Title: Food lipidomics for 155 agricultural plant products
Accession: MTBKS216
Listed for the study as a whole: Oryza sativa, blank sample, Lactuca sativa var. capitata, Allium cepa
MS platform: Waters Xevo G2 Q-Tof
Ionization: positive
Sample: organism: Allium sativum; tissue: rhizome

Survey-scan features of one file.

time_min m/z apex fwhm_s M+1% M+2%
5.48 652.553 6.9e2 4 - -
5.48 578.518 5.5e2 8 - -
5.48 167.033 3.7e2 3 - -
5.48 828.677 3.0e2 2 - -
5.48 895.632 2.3e2 2 - -
5.49 680.615 8.4e2 1 - -
5.49 612.550 5.5e2 2 - -
5.49 575.505 2.8e2 3 - -
5.49 338.340 4.4e2 3 - -
5.49 183.143 4.0e2 3 - -
5.49 756.555 3.9e2 2 - -
5.50 1003.788 8.6e2 3 - -
5.50 128.107 3.5e2 3 - -
5.50 816.636 2.7e2 3 - -
5.50 664.629 2.6e2 2 - -
5.50 149.931 9.2e2 8 - -
5.50 829.675 4.9e2 2 - -
5.50 802.596 3.9e2 1 - -
5.50 874.640 3.7e2 3 - -
5.50 894.622 3.5e2 4 - -
5.50 170.122 2.5e2 1 - -
5.51 816.667 4.5e2 2 - -
5.51 167.029 3.3e2 2 - -
5.51 673.492 2.6e2 2 - -
5.51 183.148 6.4e2 1 - -
5.51 171.151 5.6e2 5 - -
5.52 139.125 5.3e2 2 - -
5.52 1025.755 3.4e2 2 - -
5.52 151.122 2.4e2 4 - -
5.52 860.650 4.4e2 2 - -
5.52 624.221 4.2e2 1 - -
5.52 681.622 4.0e2 2 - -
5.52 692.524 3.7e2 2 - -
5.52 715.491 3.1e2 2 - -
5.52 147.923 2.3e2 4 - -
5.53 828.639 4.1e2 2 - -
5.53 715.509 3.9e2 6 - -
5.53 624.244 3.7e2 2 - -
5.53 822.572 3.2e2 2 - -
5.53 341.310 3.5e2 4 - -
5.53 716.514 3.4e2 2 - -
5.53 199.170 3.3e2 4 - -
5.53 840.653 2.3e2 2 - -
5.54 643.537 4.7e2 2 - -
5.54 644.536 3.9e2 3 - -
5.54 337.266 3.1e2 2 - -
5.54 697.478 2.3e2 3 - -
5.54 1002.768 7.3e2 2 - -
5.54 156.140 3.6e2 2 - -
5.55 207.158 3.8e2 2 - -
5.55 621.538 3.8e2 2 - -
5.55 854.699 2.7e2 2 - -
5.55 169.133 7.2e2 6 - -
5.55 301.221 5.2e2 2 - -
5.55 858.635 3.9e2 3 - -
5.55 1003.753 5.6e2 1 - -
5.55 678.578 3.4e2 2 - -
5.55 679.593 3.3e2 3 - -
5.55 653.605 2.7e2 2 - -
5.55 780.567 2.4e2 3 - -
5.55 828.654 2.3e2 1 - -
5.56 708.625 3.6e2 4 - -
5.56 715.520 3.1e2 1 - -
5.56 823.608 5.2e2 2 - -
5.56 681.616 4.3e2 2 - -
5.56 149.015 2.4e2 2 - -
5.57 149.930 7.8e2 4 - -
5.57 786.603 3.5e2 4 - -
5.57 708.608 2.8e2 4 - -
5.57 129.102 2.3e2 4 - -
5.57 1025.755 5.0e2 1 - -
5.57 427.383 4.4e2 2 - -
5.57 659.503 2.3e2 2 - -
5.58 167.031 5.3e2 2 - -
5.58 190.961 5.0e2 2 - -
5.58 765.644 4.4e2 4 - -
5.58 183.150 4.1e2 4 - -
5.58 603.532 4.1e2 3 - -
5.59 783.568 5.4e2 4 - -
5.59 139.118 4.4e2 3 - -
5.59 151.120 3.5e2 2 - -
5.59 717.536 2.4e2 3 - -
5.59 695.462 3.9e2 2 - -
5.59 199.173 3.6e2 3 - -
5.60 873.658 6.9e2 3 - -
5.60 1050.758 3.8e2 2 - -
5.60 716.517 3.1e2 2 - -
5.60 450.355 3.0e2 2 - -
5.60 207.160 2.6e2 2 - -
5.61 760.583 4.0e2 2 - -
5.61 237.187 3.4e2 3 - -
5.61 146.121 3.4e2 2 - -
5.62 670.640 7.8e2 3 - -
5.62 715.514 2.9e2 1 - -
5.62 195.123 2.6e2 2 - -
5.62 169.137 7.5e2 3 - -
5.62 785.606 4.0e2 2 - -
5.63 652.659 5.7e2 2 - -
5.63 263.201 3.0e2 4 - -
5.63 301.217 3.8e2 3 - -
5.63 780.565 3.2e2 3 - -
5.63 828.663 6.0e2 4 - -
5.63 875.635 2.5e2 4 - -
5.64 860.637 4.1e2 5 - -
5.64 690.526 4.0e2 3 - -
5.64 784.582 9.1e2 3 - -
5.64 873.657 5.8e2 2 - -
5.64 670.618 3.1e2 2 - -
5.64 155.122 3.0e2 2 - -
5.65 842.635 3.9e2 2 - -
5.65 139.127 2.5e2 4 - -
5.65 155.117 3.6e2 2 - -
5.65 856.682 3.6e2 4 - -
5.65 882.736 2.7e2 2 - -
5.66 859.633 7.6e2 3 - -
5.66 784.598 5.6e2 3 - -
5.66 844.602 5.2e2 2 - -
5.66 427.380 3.8e2 2 - -
5.66 595.585 3.2e2 1 - -
5.66 896.738 3.1e2 2 - -
5.66 638.558 3.1e2 1 - -
5.66 279.156 3.0e2 2 - -
5.66 207.159 2.8e2 3 - -
5.66 301.203 2.6e2 2 - -
5.66 915.571 3.0e2 3 - -
5.66 691.527 2.8e2 1 - -
5.66 695.449 2.4e2 2 - -
5.67 653.624 6.8e2 1 - -
5.67 128.108 6.2e2 4 - -
5.67 842.676 5.1e2 2 - -
5.67 760.586 4.9e2 2 - -
5.67 843.669 4.5e2 5 - -
5.67 683.654 2.8e2 3 - -
5.67 995.771 5.7e2 1 - -
5.67 828.678 5.2e2 2 - -
5.67 575.503 4.3e2 2 - -
5.67 801.625 4.0e2 1 - -
5.67 149.021 3.1e2 2 - -
5.67 862.657 2.8e2 1 - -
5.68 690.497 8.6e2 2 29 -
5.68 873.617 4.7e2 1 - -
5.68 697.469 2.8e2 2 - -
5.68 785.591 2.8e2 3 - -
5.68 859.652 6.2e2 2 71 -
5.68 1000.735 5.0e2 1 37 -
5.68 761.579 4.8e2 2 - -
5.68 786.590 3.7e2 2 - -
5.69 683.632 6.3e2 3 - -
5.69 840.692 3.7e2 2 - -
5.69 137.110 2.4e2 6 - -
5.70 783.574 6.7e2 4 - -
5.70 156.142 3.6e2 2 - -
5.70 828.694 2.6e2 2 - -
5.70 868.682 2.5e2 2 - -
5.70 760.574 4.7e2 2 - -
5.70 169.136 8.3e2 5 - -
5.70 151.123 6.2e2 2 - -
5.71 190.955 5.6e2 2 - -
5.71 575.505 5.1e2 2 - -
5.71 996.774 4.9e2 3 - -
5.71 198.163 2.9e2 1 - -
5.71 997.793 2.5e2 3 - -
5.71 980.775 4.2e2 2 - -
5.71 199.173 3.6e2 6 - -
5.72 279.160 4.0e2 1 - -
5.72 427.376 3.8e2 1 - -
5.72 1000.712 3.4e2 2 - -
5.72 840.689 2.9e2 2 - -
5.73 697.480 2.4e2 3 - -
5.73 873.644 4.0e2 2 - -
5.73 653.616 2.9e2 1 - -
5.73 1001.731 2.7e2 4 - -
5.73 392.292 3.3e2 1 - -
5.73 167.037 3.0e2 4 - -
5.74 171.149 7.7e2 2 - -
5.74 170.129 7.6e2 3 - -
5.74 760.587 5.8e2 2 - -
5.74 691.520 4.1e2 2 62 -
5.74 756.562 2.7e2 2 - -
5.74 714.498 7.7e2 2 - -
5.74 800.613 3.8e2 1 - -
5.74 199.168 2.8e2 3 - -
5.75 183.150 3.7e2 3 - -
5.75 816.651 5.4e2 3 - -
5.75 1004.764 3.8e2 2 - -
5.76 165.136 4.2e2 1 - -
5.76 575.507 3.9e2 3 - -
5.76 129.103 2.9e2 8 - -
5.77 450.348 3.9e2 3 - -
5.77 786.612 3.6e2 3 - -
5.77 1004.778 3.5e2 3 - -
5.77 209.084 3.8e2 1 - -
5.77 190.954 4.0e2 2 - -
5.77 836.625 2.4e2 3 - -
5.78 784.580 4.5e2 2 - -
5.78 780.546 4.3e2 1 - -
5.78 1000.750 4.1e2 2 - -
5.78 190.962 6.7e2 4 - -
5.79 885.738 3.7e2 2 - -
5.79 848.654 3.7e2 2 - -
